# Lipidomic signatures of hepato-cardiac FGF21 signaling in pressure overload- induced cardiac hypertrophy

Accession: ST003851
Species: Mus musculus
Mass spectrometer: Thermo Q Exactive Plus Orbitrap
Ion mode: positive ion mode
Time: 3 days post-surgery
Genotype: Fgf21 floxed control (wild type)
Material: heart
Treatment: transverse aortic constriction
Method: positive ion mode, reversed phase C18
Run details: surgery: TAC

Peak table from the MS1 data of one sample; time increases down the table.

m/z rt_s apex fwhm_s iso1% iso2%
869.6569 550 7.0e5 23 - -
879.6356 550 4.4e5 16 - -
651.5175 550 4.3e5 5 - -
894.6562 550 3.5e5 10 - -
203.5327 550 1.4e5 7 - -
846.6353 551 1.2e6 9 47 -
733.5933 551 3.5e5 15 - -
798.5999 551 2.0e5 7 - -
205.8607 551 1.3e5 8 - -
702.5448 552 4.6e5 7 36 -
772.6140 552 2.7e5 11 - -
840.5717 552 1.9e5 17 - -
238.2273 552 1.5e5 36 - -
738.5436 553 5.7e5 11 55 -
748.7272 553 3.0e5 10 - -
742.5751 553 2.6e5 15 - -
652.5517 553 2.3e5 7 - -
193.1221 553 1.1e5 11 - -
776.5603 555 1.4e6 11 - -
777.5641 555 1.2e6 11 - -
749.7311 555 2.8e5 9 - -
816.5402 555 1.2e5 15 - -
773.5894 555 1.1e5 8 - -
330.3360 555 6.9e4 10 - -
794.5908 556 8.6e5 9 56 -
747.7202 556 2.0e5 9 - -
1484.0652 556 1.8e5 9 109 -
854.6377 556 1.7e5 12 - -
195.1224 556 1.2e5 6 - -
496.4201 556 8.3e4 30 - -
165.0909 556 7.9e4 96 - -
863.6338 557 7.1e5 17 35 -
809.6355 557 3.0e5 9 - -
862.6111 557 1.7e5 20 56 -
334.1854 557 8.4e4 148 - -
185.9832 557 7.2e4 13 - -
832.5636 559 3.0e5 11 62 -
708.5568 559 1.7e5 8 58 -
586.5230 559 1.7e5 8 - -
821.5878 559 1.5e5 8 - -
874.5707 559 1.1e5 11 68 -
819.6407 559 1.1e5 6 - -
418.2793 559 8.3e4 11 - -
858.5968 560 9.2e5 11 46 -
546.5242 560 3.9e5 9 44 -
673.6275 560 9.1e4 5 - -
432.2952 560 7.7e4 16 - -
446.3108 560 6.8e4 9 - -
862.6309 561 1.2e6 16 - -
224.1277 561 1.2e6 16 - -
564.5347 561 7.7e5 9 39 -
658.5406 561 6.1e5 12 53 -
745.6219 561 3.6e5 12 - -
756.5914 561 3.5e5 13 - -
629.1169 561 2.1e5 13 86 -
848.5560 561 1.6e5 12 58 -
896.6755 561 1.4e5 9 - -
471.8384 561 1.4e5 6 - -
892.6529 561 1.2e5 11 - -
942.6683 561 9.6e4 13 79 -
888.6465 561 8.8e4 9 - -
799.5448 561 8.0e4 8 - -
337.2730 561 6.9e4 12 - -
832.5825 563 9.8e5 18 52 -
186.0579 563 4.3e5 35 - -
764.5593 563 3.1e5 8 62 -
728.5605 563 2.3e5 11 54 -
728.6040 563 2.2e5 10 48 -
856.5816 563 2.2e5 13 54 -
772.5257 563 1.4e5 10 44 -
195.1225 563 1.3e5 8 - -
791.5442 563 1.1e5 13 - -
182.1651 563 9.5e4 231 - -
416.3000 563 7.3e4 31 - -
227.1750 563 6.9e4 17 - -
870.5968 563 6.8e4 7 - -
782.6079 563 2.8e5 13 52 -
755.6041 563 1.0e5 6 - -
877.6623 563 7.9e4 6 - -
817.5758 563 7.9e4 8 - -
746.5696 564 2.5e5 19 - -
608.5247 564 1.6e5 9 60 -
757.5942 564 1.4e5 11 - -
849.6005 564 1.1e5 6 - -
164.1432 565 3.9e5 24 - -
790.5406 565 2.3e5 7 - -
846.6585 565 1.8e5 15 - -
1479.1163 565 8.4e4 13 - -
628.7823 566 2.6e5 12 - -
816.5730 566 1.3e5 30 - -
844.6354 566 1.3e5 9 - -
702.5808 566 1.1e5 17 - -
841.5917 567 1.7e5 14 - -
472.0888 567 1.6e5 9 - -
743.5783 567 9.1e4 16 - -
726.5432 568 1.5e6 14 45 10
171.1489 568 6.0e5 44 - -
856.6836 568 2.4e5 13 30 -
808.6200 568 1.7e5 16 - -
831.6417 568 1.5e5 18 - -
903.6775 568 9.8e4 9 - -
186.1962 568 6.8e4 17 - -
798.0918 569 1.9e5 11 - -
743.5403 569 1.0e5 8 - -
806.0744 569 1.0e5 8 - -
837.5446 569 1.0e5 15 - -
861.6166 569 9.4e4 12 - -
815.5579 569 8.6e4 9 - -
239.1273 569 8.1e4 8 - -
227.2115 569 7.7e4 138 - -
780.5553 570 4.9e5 12 48 -
196.7739 570 3.2e5 9 - -
472.3398 570 2.0e5 9 - -
809.0801 570 1.9e5 12 - -
185.0764 570 1.9e5 17 - -
785.8733 570 1.6e5 13 - -
196.7712 570 1.6e5 7 - -
298.1854 570 6.7e4 13 - -
802.5703 571 3.6e5 11 64 -
577.5187 571 3.3e5 18 42 -
756.5551 571 2.5e5 12 57 -
1201.3789 571 2.2e5 9 100 -
1207.8560 571 1.6e5 10 89 -
856.5845 571 1.0e5 8 - -
192.0633 571 7.4e4 8 - -
840.5873 572 2.9e5 17 - -
836.5440 572 2.3e5 25 - -
787.3266 572 1.3e5 14 - -
607.3766 572 1.2e5 11 - -
171.1377 572 8.4e4 39 - -
1472.0313 572 8.2e4 6 - -
284.3306 572 7.2e4 31 - -
302.1956 572 7.1e4 20 - -
651.5021 572 7.0e4 11 - -
378.2116 572 6.6e4 11 - -
684.5568 574 6.6e5 10 40 -
824.5560 574 4.1e5 17 65 -
740.5210 574 2.0e5 17 47 -
780.5722 574 2.0e5 10 63 -
1449.0439 574 1.6e5 7 55 -
1325.8979 574 1.1e5 7 101 -
168.0567 574 9.4e4 7 - -
556.4417 574 7.3e4 11 - -
551.3021 574 7.2e4 9 - -
688.5249 574 6.8e4 14 - -
778.5548 576 1.4e6 10 55 -
1342.9256 576 9.0e5 7 89 43
1370.9569 576 5.0e5 7 78 36
685.4351 576 4.8e5 9 39 -
796.5820 576 4.4e5 15 62 -
327.0774 576 4.1e5 10 24 -
792.6013 576 3.7e5 8 54 -
844.6213 576 3.1e5 11 45 -
876.6584 576 2.0e5 17 - -
251.0463 576 1.8e5 10 - -
233.0358 576 1.5e5 10 - -
152.0618 576 1.5e5 13 - -
701.4101 576 1.4e5 9 - -
153.0697 576 9.2e4 8 - -
919.7095 576 9.1e4 17 - -
784.5696 576 8.8e4 8 - -
269.2105 576 7.6e4 30 - -
169.1698 577 1.4e6 255 - -
694.4954 577 6.0e5 8 39 -
830.6371 577 2.9e5 23 - -
212.2119 577 2.7e5 253 - -
607.3908 577 2.4e5 11 46 -
222.1123 577 1.1e5 209 - -
607.3677 577 1.0e5 10 - -
432.2798 577 1.0e5 37 - -
844.6529 578 1.6e6 24 46 12
704.5148 578 9.9e4 12 - -
738.5441 580 1.6e6 12 42 12
175.1227 580 1.3e5 28 - -
1430.9979 580 1.3e5 10 70 -
256.2630 580 1.0e5 27 - -
596.6090 580 9.6e4 9 - -
1486.0811 580 3.3e5 9 79 34
150.1276 580 2.0e5 245 - -
168.1016 580 6.9e4 30 - -
327.2524 580 6.7e4 11 - -
258.2787 582 8.0e4 57 - -
184.0731 583 1.7e6 4 - -
171.1853 583 9.8e5 40 - -
531.8998 583 1.5e5 10 - -
638.6085 583 1.2e5 26 - -
822.5989 583 1.2e5 12 - -
194.5013 583 8.1e4 8 - -
206.1020 583 8.0e4 5 - -
546.5242 583 7.6e4 10 - -
181.1220 583 6.6e4 30 - -
834.5839 584 1.2e6 13 62 -
792.5877 584 4.4e5 22 56 -
538.5386 584 2.3e5 53 - -
732.6076 584 1.6e5 11 - -
194.3740 584 1.4e5 11 - -
564.5347 584 1.4e5 8 - -
764.5250 584 1.2e5 8 - -
348.3255 584 1.0e5 22 - -
1062.7918 584 9.3e4 10 - -
